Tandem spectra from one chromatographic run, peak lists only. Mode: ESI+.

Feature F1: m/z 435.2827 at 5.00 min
Peak m/z  rel_int
===================
93.0761   0.180
101.0577  0.233
114.0867  0.233
120.0857  0.216
125.0906  0.208
139.0467  0.265
140.0473  0.184
180.0977  0.191
195.0947  0.184
219.0925  0.198
225.1542  0.212
227.2112  0.254
286.0756  0.240
323.2234  0.226
339.2173  0.223
388.8336  0.237
409.1871  0.223
418.1590  0.198
421.2747  0.240
433.2104  0.184
433.2491  0.339
435.2868  1.000

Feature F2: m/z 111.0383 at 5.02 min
Peak m/z  rel_int
===================
87.0027   1.000
90.0176   0.648
96.0064   0.310
100.0311  0.944
111.0402  0.803

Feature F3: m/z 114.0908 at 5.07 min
Peak m/z  rel_int
===================
114.0591  0.180
114.0905  1.000
114.4097  0.053

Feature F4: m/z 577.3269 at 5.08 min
Peak m/z  rel_int
===================
109.0704  0.759
123.0799  0.627
125.0915  0.637
166.0536  0.616
167.0663  0.736
167.1133  0.660
172.0995  0.660
192.1128  0.714
226.1127  0.693
230.1512  0.649
249.1069  0.693
284.0717  0.627
376.6684  0.627
380.6838  0.637
414.9415  0.670
522.5167  0.649
523.3668  0.616
526.3089  0.637
543.3093  1.000
554.2249  0.670
556.3188  1.000
575.3579  1.000

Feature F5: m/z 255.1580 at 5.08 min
Peak m/z  rel_int
===================
91.0543   0.285
105.0365  0.602
117.0986  0.263
121.0680  0.247
121.1052  0.242
122.1049  0.344
123.0711  0.263
125.0595  0.586
160.1260  0.274
163.0701  0.290
176.8973  0.258
181.1183  0.237
183.0685  0.339
191.1387  0.231
227.1291  1.000
228.1323  0.296
229.7534  0.312
236.1370  0.355
237.1278  0.306
238.8759  0.285
239.1218  0.323
255.1542  0.500

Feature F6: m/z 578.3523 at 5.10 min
Peak m/z  rel_int
===================
107.0844  0.517
110.1006  0.475
134.0986  0.534
141.0891  0.712
193.1338  0.644
228.1081  0.483
235.1422  0.551
245.1445  0.483
255.1868  0.534
280.0754  0.500
286.8529  0.483
335.1800  0.483
366.1979  0.466
373.2238  0.517
374.2250  0.508
383.2094  0.576
386.1922  0.475
386.2352  0.534
401.2108  1.000
421.2748  0.475
515.2942  0.483
543.3150  0.898

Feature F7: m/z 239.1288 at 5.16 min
Peak m/z  rel_int
===================
89.8856   0.051
90.9707   0.094
105.0328  0.376
113.0654  0.427
127.1063  0.350
163.0735  1.000
164.0773  0.410
165.0917  0.376
237.0081  0.051

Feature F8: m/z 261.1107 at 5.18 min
Peak m/z  rel_int
===================
151.0683  0.156
203.0997  0.062
203.1393  0.185
213.1017  0.250
225.1123  0.145
243.1903  0.087
244.1616  0.105
246.1568  0.083
248.8182  0.043
256.2960  0.098
261.1118  1.000

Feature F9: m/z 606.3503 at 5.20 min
Peak m/z  rel_int
===================
97.0258   0.450
189.1114  0.383
213.1095  0.604
227.1297  0.738
228.1327  0.624
245.1391  0.725
255.1580  0.497
285.1046  0.396
309.1692  0.523
353.2020  0.429
366.1444  0.436
383.2021  1.000
401.2190  0.731
415.2320  0.651
415.2673  0.396
416.2276  0.658
554.3231  0.423
569.3462  0.557
571.3084  0.685
603.2037  0.416
604.3956  0.396
606.3544  0.839

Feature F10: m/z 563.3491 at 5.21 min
Peak m/z  rel_int
===================
121.0657  0.478
131.0838  0.531
165.0904  0.620
198.1833  0.504
207.1340  0.460
215.1321  0.504
240.9141  0.443
263.1617  0.478
285.1314  0.451
288.1100  0.628
301.8792  0.664
303.0789  0.531
309.1237  0.549
309.2111  0.531
387.2419  1.000
388.7511  0.584
390.9413  0.620
471.3408  0.460
505.0250  0.460
506.2812  0.469
560.4196  0.558
561.1682  0.575

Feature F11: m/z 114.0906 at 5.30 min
Peak m/z  rel_int
===================
86.9064   0.337
114.0891  1.000

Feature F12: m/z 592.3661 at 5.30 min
Peak m/z  rel_int
===================
114.0972  0.625
117.0744  0.483
118.0854  0.492
123.0797  0.475
125.0937  0.492
133.1012  0.667
171.1018  0.517
189.1100  0.533
211.1299  0.500
227.1249  0.533
245.1363  0.767
277.1383  0.575
330.9347  0.617
367.2556  0.508
385.2506  0.508
387.2323  1.000
442.1856  0.583
539.3242  0.625
541.3549  0.567
571.3667  0.483
575.3430  0.542
590.8268  0.575

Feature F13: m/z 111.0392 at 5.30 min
Peak m/z  rel_int
===================
88.0219   0.667
90.0081   0.677
96.0101   1.000
100.0310  0.817

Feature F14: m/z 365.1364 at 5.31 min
Peak m/z  rel_int
===================
121.1028  0.238
123.8661  0.019
180.8398  0.084
188.8531  0.019
225.1062  0.151
247.1120  0.148
266.1237  0.141
283.1508  0.090
285.0707  0.129
319.2254  0.077
319.9575  0.135
321.1569  0.119
329.2299  0.116
332.2053  0.177
345.2295  0.141
347.1233  0.177
347.2566  0.106
362.4295  0.109
363.2133  0.122
363.2739  0.103
365.1398  1.000

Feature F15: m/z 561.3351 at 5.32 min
Peak m/z  rel_int
===================
97.0669   0.939
105.0675  0.634
172.1177  0.671
187.1078  0.768
193.1280  0.756
210.9826  0.585
230.1480  0.671
243.1624  0.671
255.1515  0.768
295.1540  0.720
301.1300  0.817
375.1071  0.671
387.2394  0.671
447.2416  0.939
464.1477  0.659
477.2892  0.708
479.3065  0.866
481.2496  0.585
543.3230  0.622
545.3124  0.841
547.2639  0.708
561.3383  1.000

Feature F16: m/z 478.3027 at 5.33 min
Peak m/z  rel_int
===================
103.0538  0.509
124.0477  0.562
126.1020  0.544
141.0700  0.421
163.0495  0.465
171.1124  0.597
206.0995  0.430
217.1545  0.623
227.1262  0.491
237.1459  0.395
245.1366  0.447
246.1973  0.456
273.1756  1.000
283.1910  0.500
350.9041  0.570
353.8821  0.474
376.2168  0.526
409.2028  0.456
420.8867  0.474
455.1294  0.404
476.2778  0.526
478.2974  0.412

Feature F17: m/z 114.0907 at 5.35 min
Peak m/z  rel_int
===================
110.5305  0.170
114.0910  1.000

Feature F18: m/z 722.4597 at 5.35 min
Peak m/z  rel_int
===================
118.0832  0.067
125.0572  0.074
165.1454  0.066
165.1735  0.093
209.1157  0.075
215.0883  0.078
259.1618  0.071
298.1397  0.095
302.2937  0.070
393.3137  0.072
415.8406  0.066
424.8561  0.078
433.2893  0.068
437.1909  1.000
437.2502  0.115
437.2812  0.071
438.1933  0.291
439.1954  0.101
446.0232  0.068
452.5080  0.074
527.3716  0.074
626.8965  0.066

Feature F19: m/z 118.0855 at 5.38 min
Peak m/z  rel_int
===================
110.6246  0.227
118.0860  1.000

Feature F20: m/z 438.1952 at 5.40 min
Peak m/z  rel_int
===================
85.0282   0.416
121.0373  0.422
139.1124  0.229
152.9973  0.319
158.9582  0.361
186.9974  0.313
242.1343  0.253
263.2357  0.367
276.2027  0.349
276.2457  0.241
327.8680  0.247
365.2585  0.289
371.2362  0.247
379.0060  0.307
409.2069  0.289
414.2450  0.235
419.2733  0.325
419.6885  0.271
434.8550  0.295
436.1660  0.241
436.2846  0.482
438.1958  1.000

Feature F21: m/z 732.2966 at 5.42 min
Peak m/z  rel_int
===================
137.0589  0.259
145.0327  0.130
177.0544  1.000
178.0564  0.141
182.0904  0.124
189.0881  0.128
287.1017  0.126
297.1621  0.126
318.3029  0.145
325.1442  0.128
326.1459  0.126
390.1081  0.122
409.2308  0.156
415.1880  0.154
422.9445  0.128
435.2759  0.120
498.2879  0.150
507.7758  0.130
671.1535  0.124
712.4347  0.122
728.3508  0.137
730.4302  0.141

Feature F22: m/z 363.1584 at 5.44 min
Peak m/z  rel_int
===================
120.0899  0.508
135.0925  0.433
147.0756  0.475
171.0760  0.458
201.0761  0.550
207.1539  0.475
219.2335  0.425
225.1510  0.533
226.9503  0.575
227.2049  0.442
228.1588  0.475
242.1992  0.442
261.0116  0.417
264.0070  0.492
296.2855  0.483
317.0802  0.492
327.2024  0.533
329.2641  0.708
343.2600  0.483
345.2111  0.558
349.6799  0.583
363.1541  1.000

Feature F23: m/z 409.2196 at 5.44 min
Peak m/z  rel_int
===================
93.0664   0.536
135.0763  0.424
151.1146  0.536
183.1086  0.448
189.1210  0.400
190.0872  0.520
238.0743  0.488
239.0569  0.496
253.2466  0.568
295.1437  0.336
307.1101  0.624
311.2347  0.312
318.2210  0.344
331.2169  0.488
347.1863  0.328
366.2430  0.312
375.2226  0.312
375.2611  0.456
376.3209  0.400
389.8451  0.520
407.2386  0.384
409.2150  1.000

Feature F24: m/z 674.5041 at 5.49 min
Peak m/z  rel_int
===================
89.0564   0.351
109.0994  0.416
227.1348  0.344
231.1021  0.448
233.1764  0.344
243.2059  0.403
261.2142  0.364
263.1902  0.318
266.1824  0.338
271.1253  0.318
279.0647  0.377
288.1640  0.325
291.2193  0.318
295.2225  0.442
303.2555  0.383
347.1681  0.416
380.1836  0.325
440.2903  0.377
478.8804  0.403
488.3012  0.428
659.4020  0.338
674.5032  1.000

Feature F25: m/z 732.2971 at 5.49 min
Peak m/z  rel_int
===================
126.9697  0.449
143.1032  0.341
177.0546  1.000
179.1092  0.413
189.0856  0.311
204.1067  0.383
227.1207  0.353
245.1381  0.323
289.1265  0.461
291.0972  0.329
307.1765  0.323
314.7766  0.365
352.9629  0.383
387.2044  0.473
469.3084  0.329
469.4136  0.431
527.2122  0.317
549.2891  0.305
698.3806  0.371
728.4512  0.419
728.8881  0.455
730.4102  0.329

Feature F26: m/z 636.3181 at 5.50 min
Peak m/z  rel_int
===================
87.0399   0.564
90.9783   0.468
119.0835  0.460
184.0730  1.000
199.1416  0.476
200.1556  0.460
229.1600  0.476
233.0798  0.460
265.1228  0.468
267.2083  0.460
270.1670  0.427
295.0483  0.468
310.2607  0.427
325.0594  0.693
329.0752  0.524
379.1978  0.419
401.2277  0.427
451.0927  0.427
499.2851  0.613
553.2144  0.436
568.2780  0.484
634.3750  0.589

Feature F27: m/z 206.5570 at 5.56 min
Peak m/z  rel_int
===================
105.0316  1.000
106.0315  0.316
133.0967  0.116
160.9923  0.267
161.9978  0.182
179.0040  0.200
182.9742  0.196
195.0456  0.529
196.9481  0.231
196.9760  0.307
197.0096  0.671
204.0536  0.529

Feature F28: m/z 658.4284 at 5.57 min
Peak m/z  rel_int
===================
146.9455  0.220
184.0810  0.220
221.1214  0.223
254.1396  0.227
270.0297  0.187
278.2878  0.493
282.7262  0.213
291.2158  0.180
306.2725  0.293
308.2917  0.597
309.1795  0.320
309.2994  0.423
310.2942  0.203
337.1026  0.333
340.1110  0.467
344.3144  1.000
345.3203  0.240
347.1753  0.197
349.2044  0.267
643.3843  0.183
643.4398  0.207
655.3649  0.253

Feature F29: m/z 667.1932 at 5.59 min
Peak m/z  rel_int
===================
105.0675  0.156
131.0701  0.161
149.0544  0.156
153.0908  0.187
223.1688  0.166
233.1555  0.193
265.1454  0.156
315.1964  0.148
329.2626  0.148
347.1864  0.153
352.2461  0.137
353.0775  1.000
353.1383  0.164
354.0818  0.367
355.0743  0.237
382.2211  0.158
391.1573  0.161
426.2464  0.140
469.4349  0.172
495.1690  0.161
566.2844  0.142
648.3422  0.198

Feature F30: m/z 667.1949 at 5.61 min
Peak m/z  rel_int
===================
143.1007  0.112
152.0692  0.122
199.1414  0.112
199.9080  0.116
220.1233  0.146
241.1515  0.110
249.1569  0.144
251.1913  0.144
264.2300  0.122
280.9573  0.132
291.1919  0.108
300.2853  0.108
315.1292  0.124
316.1216  0.114
337.1053  0.242
349.2006  0.132
353.0786  1.000
354.0809  0.188
401.2632  0.108
427.2606  0.114
459.1629  0.118
506.2137  0.110

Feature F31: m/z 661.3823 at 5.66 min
Peak m/z  rel_int
===================
119.0879  0.448
143.1057  0.472
211.1475  0.424
218.1842  0.416
245.1320  0.448
287.1459  0.424
295.1407  0.544
309.1834  0.504
337.1078  1.000
348.2284  0.456
356.2274  0.424
393.2246  0.416
395.1389  0.424
403.6806  0.488
409.2757  0.568
467.2714  0.416
541.7583  0.536
557.3370  0.448
607.3306  0.416
627.3676  0.480
628.4612  0.576
659.4433  0.424

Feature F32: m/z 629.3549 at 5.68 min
Peak m/z  rel_int
===================
165.0510  0.437
183.1384  0.437
189.1102  0.563
197.1883  0.548
207.1141  0.643
227.1308  0.683
243.2091  0.532
268.0246  0.563
311.1144  0.492
315.2213  0.468
337.1062  1.000
338.1635  0.643
351.2396  0.444
369.2627  0.556
441.2586  0.516
448.2642  0.452
485.3055  0.540
592.3555  0.500
593.3412  0.437
594.3457  0.524
610.2864  0.437
623.3185  0.516

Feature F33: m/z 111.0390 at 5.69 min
Peak m/z  rel_int
===================
74.9762   0.575
88.0206   1.000
92.0033   0.367
96.0129   0.700
97.0239   0.500
98.0173   0.525
100.0112  0.608
108.9770  0.167

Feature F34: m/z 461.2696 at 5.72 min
Peak m/z  rel_int
===================
123.0445  0.340
125.0927  0.373
140.0636  0.473
169.1160  0.387
225.1152  0.540
237.0051  0.373
237.1367  0.380
270.1048  0.367
271.1088  0.353
275.1696  0.447
275.2025  0.433
277.1749  0.500
299.2013  0.393
303.1446  0.380
359.9097  0.307
376.1640  0.767
376.1898  0.420
377.1695  1.000
377.2278  0.440
379.1995  0.327
398.1236  0.400
419.1837  0.367

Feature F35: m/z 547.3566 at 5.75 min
Peak m/z  rel_int
===================
123.0797  0.844
137.0961  0.812
149.0954  1.000
167.1027  0.812
179.0583  0.812
183.1326  0.968
235.1325  0.766
255.0623  0.828
268.1184  0.875
271.1477  0.734
272.0946  0.781
277.1414  0.797
288.9266  0.797
343.1271  0.921
355.3304  0.781
357.1915  0.859
393.2474  0.875
396.2175  0.890
431.2677  0.890
456.3469  0.781
467.2488  0.859
499.2376  0.953

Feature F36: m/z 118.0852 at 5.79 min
Peak m/z  rel_int
===================
102.1798  0.116
118.0863  1.000

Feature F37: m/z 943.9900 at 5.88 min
Peak m/z  rel_int
===================
213.1162  0.290
228.1649  0.254
231.1172  0.244
243.9536  0.321
255.1135  0.238
297.1794  0.290
319.1866  0.301
349.2008  0.337
357.2184  0.301
373.1155  0.264
387.2299  0.275
411.2363  0.311
451.3291  0.301
465.2706  0.394
633.2760  0.280
641.3339  0.290
681.1565  0.295
699.4367  0.290
709.4034  0.285
799.4185  0.238
877.8821  0.321
943.9829  1.000

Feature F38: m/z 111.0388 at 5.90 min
Peak m/z  rel_int
===================
74.9727   0.624
88.0238   0.376
96.0063   0.120
97.0278   1.000
98.8732   0.205
98.9563   0.137
100.0310  0.521
102.0332  0.573
106.0131  0.410
107.0082  0.539

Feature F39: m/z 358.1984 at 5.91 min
Peak m/z  rel_int
===================
97.0983   0.340
117.0658  0.404
147.0033  0.391
147.0781  0.340
163.0755  1.000
164.1226  0.353
165.0969  0.410
171.1125  0.481
173.1338  0.346
175.0459  0.449
175.1353  0.333
189.1087  0.558
201.1524  0.327
217.1399  0.570
218.1459  0.410
240.8708  0.346
281.0474  0.378
281.1571  0.545
282.2805  0.532
283.2746  0.378
321.2391  0.513
338.9571  0.455

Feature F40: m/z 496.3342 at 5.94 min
Peak m/z  rel_int
===================
151.0732  0.284
178.1154  0.233
184.0733  1.000
185.0776  0.250
207.1397  0.364
264.9576  0.244
300.9196  0.239
307.1938  0.364
314.2723  0.256
318.2672  0.273
330.0494  0.284
331.2857  0.284
347.2160  0.273
383.2284  0.239
397.2118  0.284
426.1684  0.267
443.3069  0.239
446.3172  0.307
458.3669  0.347
463.3643  0.301
468.8493  0.284
493.3437  0.239

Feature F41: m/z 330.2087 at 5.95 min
Peak m/z  rel_int
===================
85.0979   0.333
123.1195  0.250
149.0582  1.000
150.0633  0.274
151.1098  0.230
155.1020  0.221
155.1317  0.235
163.0787  0.431
173.1311  0.279
195.1556  0.265
213.0552  0.235
239.1400  0.186
240.2510  0.274
271.2037  0.211
279.2240  0.216
293.1731  0.240
297.2754  0.338
310.3271  0.240
313.1823  0.274
314.2758  0.186
315.1938  0.304
315.2740  0.294

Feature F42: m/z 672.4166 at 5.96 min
Peak m/z  rel_int
===================
145.0503  0.467
155.1020  0.401
155.1416  0.460
179.0665  0.671
193.1197  0.394
205.1149  0.438
213.1270  0.409
227.1181  0.416
239.2350  0.453
244.1678  0.387
275.1465  0.503
277.1881  0.474
279.1609  0.394
280.2215  0.540
283.1609  0.380
296.2993  0.431
320.0288  0.460
331.2844  1.000
344.2221  0.467
351.1947  0.380
357.1920  0.409
413.2543  0.474

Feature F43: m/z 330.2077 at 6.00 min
Peak m/z  rel_int
===================
91.0537   0.879
105.0349  0.361
109.0640  0.257
123.0445  0.319
149.0575  1.000
157.0914  0.314
185.0208  0.298
189.1620  0.314
194.0961  0.372
231.2319  0.288
239.2413  0.377
248.2728  0.298
251.1975  0.257
265.1226  0.267
269.2102  0.283
277.2012  0.257
311.1961  0.262
311.3118  0.288
313.1836  0.257
313.2862  0.298
316.6590  0.345
328.3180  0.351

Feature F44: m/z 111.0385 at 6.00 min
Peak m/z  rel_int
===================
74.9761   0.414
79.0158   0.707
87.0034   1.000
100.0329  0.586
102.0331  0.667

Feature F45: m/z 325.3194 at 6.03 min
Peak m/z  rel_int
===================
98.9839   0.086
117.0658  0.077
129.0569  0.116
168.8162  0.094
193.1196  0.056
215.0183  0.218
223.0945  0.079
228.0927  0.066
237.1091  0.122
259.1586  0.064
279.2937  0.092
281.3010  0.105
291.2092  0.118
299.0877  0.156
303.7366  0.161
307.2216  0.099
307.2843  0.077
308.0688  0.105
308.2503  0.101
308.3131  0.056
310.2115  0.064
325.3215  1.000

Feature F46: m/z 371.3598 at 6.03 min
Peak m/z  rel_int
===================
90.0906   0.558
109.1035  0.425
111.0536  0.558
177.0028  0.458
179.1383  0.467
188.0290  0.500
205.1160  0.417
213.1799  0.375
236.0969  0.517
237.1673  0.417
241.1423  0.458
274.9815  0.492
277.2200  0.450
282.2770  1.000
283.2862  0.842
285.1447  0.442
292.1697  0.450
299.1943  0.417
328.2136  0.575
333.2388  0.417
352.2571  0.442
369.4304  0.450

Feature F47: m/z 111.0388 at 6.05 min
Peak m/z  rel_int
===================
74.9744   0.716
86.9991   0.705
88.0244   1.000
96.0063   0.591
99.0128   0.807

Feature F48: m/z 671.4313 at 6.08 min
Peak m/z  rel_int
===================
140.0660  0.873
173.1145  0.789
217.1633  1.000
237.1153  0.845
250.1904  0.845
283.9711  0.718
293.2003  0.986
303.1619  0.789
357.1585  0.831
370.2257  0.888
371.2592  0.845
414.9088  0.704
415.2166  0.888
467.3182  0.803
475.1723  0.704
482.3406  0.732
491.3279  0.746
505.3063  0.718
507.3596  0.817
537.3248  0.704
624.8278  0.718
653.3969  0.845

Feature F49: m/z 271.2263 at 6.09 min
Peak m/z  rel_int
===================
82.0719   0.792
83.0799   0.695
83.0926   0.820
95.0852   0.958
97.1041   0.792
99.0789   0.597
118.9706  0.083
133.1035  1.000
141.0960  0.736
143.1005  0.722
161.1311  0.181
175.1195  0.597
180.0815  0.695
187.1741  0.472
218.1957  0.695
230.9872  0.736
235.2029  0.848
253.2150  0.389
255.2118  0.389

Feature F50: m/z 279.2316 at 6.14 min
Peak m/z  rel_int
===================
81.0670   0.901
90.9764   0.620
95.0844   0.775
105.0676  0.887
110.1005  0.690
117.0680  0.986
121.0986  0.761
123.1129  0.972
125.0939  0.718
137.1287  0.732
151.0293  0.831
167.1004  0.831
169.1238  0.761
177.1299  0.648
209.1503  0.592
211.0347  0.662
213.1105  0.521
233.1283  0.761
239.1278  0.704
243.2059  0.704
248.1602  1.000
263.7425  0.563

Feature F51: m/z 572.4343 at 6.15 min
Peak m/z  rel_int
===================
111.0055  0.441
111.0495  0.458
147.1167  0.475
163.0826  0.432
227.1256  0.483
233.1556  0.475
263.2165  0.678
265.1714  0.619
269.2235  0.593
274.1978  0.500
284.1521  0.491
293.2277  0.704
299.1499  0.568
365.1368  0.907
365.1750  0.602
366.1386  0.458
384.2605  0.491
436.3115  0.466
535.4052  0.491
555.4156  0.466
557.3559  0.508
572.4358  1.000

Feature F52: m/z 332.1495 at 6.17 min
Peak m/z  rel_int
===================
95.0155   0.452
105.1001  0.438
141.0157  0.158
149.0576  1.000
149.0744  0.473
150.0706  0.384
153.1302  0.294
185.1155  0.452
205.0820  0.164
214.0924  0.431
225.2287  0.253
227.1960  0.322
245.1567  0.308
254.1111  0.336
263.9200  0.431
270.0853  0.274
296.2241  0.301
297.2365  0.445
311.7892  0.562
313.1879  0.301
313.2266  0.466
329.3745  0.219

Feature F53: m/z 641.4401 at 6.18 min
Peak m/z  rel_int
===================
137.1322  1.000
145.1006  0.620
147.1167  0.512
153.1253  0.479
159.0811  0.488
162.1396  0.512
185.0982  0.620
189.1184  0.579
189.2004  0.504
197.0961  0.529
201.1327  0.587
239.1493  0.488
241.1557  0.504
255.1738  0.777
303.1827  0.529
436.3156  0.471
516.9105  0.579
530.3297  0.628
607.4294  0.562
616.3497  0.496
623.4166  0.735
639.3843  0.628

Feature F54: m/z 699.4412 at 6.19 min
Peak m/z  rel_int
===================
156.1138  0.205
163.0649  0.166
167.1056  0.176
199.0910  0.215
224.0667  0.186
233.2011  0.231
243.1811  0.163
292.2889  0.186
302.1797  0.166
343.1448  0.169
355.2823  0.202
357.3011  0.169
365.1522  0.156
491.2444  0.182
512.3454  0.375
537.1729  0.163
543.3229  0.156
553.3406  0.186
639.8245  0.173
679.3903  0.195
697.3763  0.173
699.4505  1.000

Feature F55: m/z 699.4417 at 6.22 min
Peak m/z  rel_int
===================
105.0349  0.589
140.0706  0.558
171.0813  0.674
171.1007  0.547
187.0572  0.547
223.1343  0.748
235.1572  0.769
259.2163  0.579
268.1188  0.653
301.1507  0.716
308.2225  0.589
327.2276  0.758
371.1596  1.000
439.3395  0.610
486.2998  0.726
551.3734  0.621
575.2081  0.568
644.4285  0.568
681.4365  0.905
683.4276  0.558
697.4647  0.589
699.4344  0.621

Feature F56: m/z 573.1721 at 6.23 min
Peak m/z  rel_int
===================
133.0897  0.157
150.0632  0.165
159.1161  0.149
162.1015  0.182
165.1300  0.168
194.0905  0.173
197.8894  0.152
212.0986  0.249
279.1774  0.146
319.1472  0.149
339.1912  0.144
340.1694  0.144
365.1324  0.149
366.1397  0.233
387.1219  0.149
389.9903  0.157
531.3691  0.141
549.4843  0.182
557.4395  0.141
560.3815  0.157
571.2670  0.144
573.1709  1.000

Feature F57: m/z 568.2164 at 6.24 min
Peak m/z  rel_int
===================
105.0328  0.276
149.0600  1.000
149.0786  0.285
177.0107  0.211
180.1775  0.272
193.0894  0.386
220.1380  0.232
250.1369  0.281
306.2154  0.259
323.2623  0.246
341.1049  0.307
341.1491  0.215
365.1313  0.232
366.2544  0.228
371.1748  0.259
427.1455  0.211
429.2640  0.211
491.2704  0.232
525.3009  0.215
565.3311  0.259
565.9388  0.224
566.4023  0.276

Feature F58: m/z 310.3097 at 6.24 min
Peak m/z  rel_int
===================
160.9847  0.374
165.0840  0.298
177.1324  0.466
210.1172  0.092
237.1152  0.366
245.1939  0.443
246.1910  0.427
259.2098  0.397
280.3030  0.389
291.2143  0.237
291.2733  0.389
294.1166  0.359
300.1682  0.122
310.3059  1.000

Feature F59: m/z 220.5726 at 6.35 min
Peak m/z  rel_int
===================
105.0321  0.332
106.0377  0.290
161.9701  0.079
163.0732  0.353
163.0979  0.232
197.0172  0.321
209.0660  0.400
215.0227  0.463
216.0224  0.316
218.0675  1.000
218.1283  0.089
218.9600  0.095

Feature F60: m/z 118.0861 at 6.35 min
Peak m/z  rel_int
===================
118.0857  1.000

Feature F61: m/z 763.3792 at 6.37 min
Peak m/z  rel_int
===================
91.0542   0.091
163.0762  0.074
192.1376  0.098
205.1134  0.113
207.1399  0.075
253.0887  0.101
259.1333  0.084
276.8476  0.080
321.1476  0.184
323.2663  0.077
340.1516  0.084
346.9460  0.080
365.1363  0.238
415.2899  0.077
420.9850  0.170
421.2350  1.000
422.2318  0.283
423.2440  0.086
437.1841  0.100
504.2661  0.074
569.2881  0.080
601.3501  0.077

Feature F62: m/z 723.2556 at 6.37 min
Peak m/z  rel_int
===================
95.0466   0.264
107.0802  0.229
163.0780  0.259
175.1512  0.299
271.2236  0.259
365.1371  0.557
366.1407  0.254
371.1676  0.264
381.1141  1.000
382.1143  0.518
382.1476  0.318
395.3364  0.259
398.2350  0.269
417.1677  0.269
417.2083  0.274
418.2322  0.333
437.2299  0.254
453.2361  0.274
551.1406  0.318
645.4186  0.299
670.3873  0.254
706.5634  0.229

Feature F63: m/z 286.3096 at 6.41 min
Peak m/z  rel_int
===================
113.0571  0.165
160.9849  0.172
205.1902  0.192
228.0989  0.215
267.3350  0.165
268.3110  0.153
269.3116  0.084
271.2300  0.088
278.1655  0.142
286.3108  1.000

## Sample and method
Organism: Homo sapiens
Instrument: maXis
Study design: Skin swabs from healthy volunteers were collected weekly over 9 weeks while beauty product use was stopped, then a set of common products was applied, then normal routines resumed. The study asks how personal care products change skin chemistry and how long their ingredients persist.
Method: C18 positive ESI, maXis Q-TOF
Time: week 8
Material: skin swab, Foot
Clinical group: healthy
Treatment: personal products resumed
Dataset: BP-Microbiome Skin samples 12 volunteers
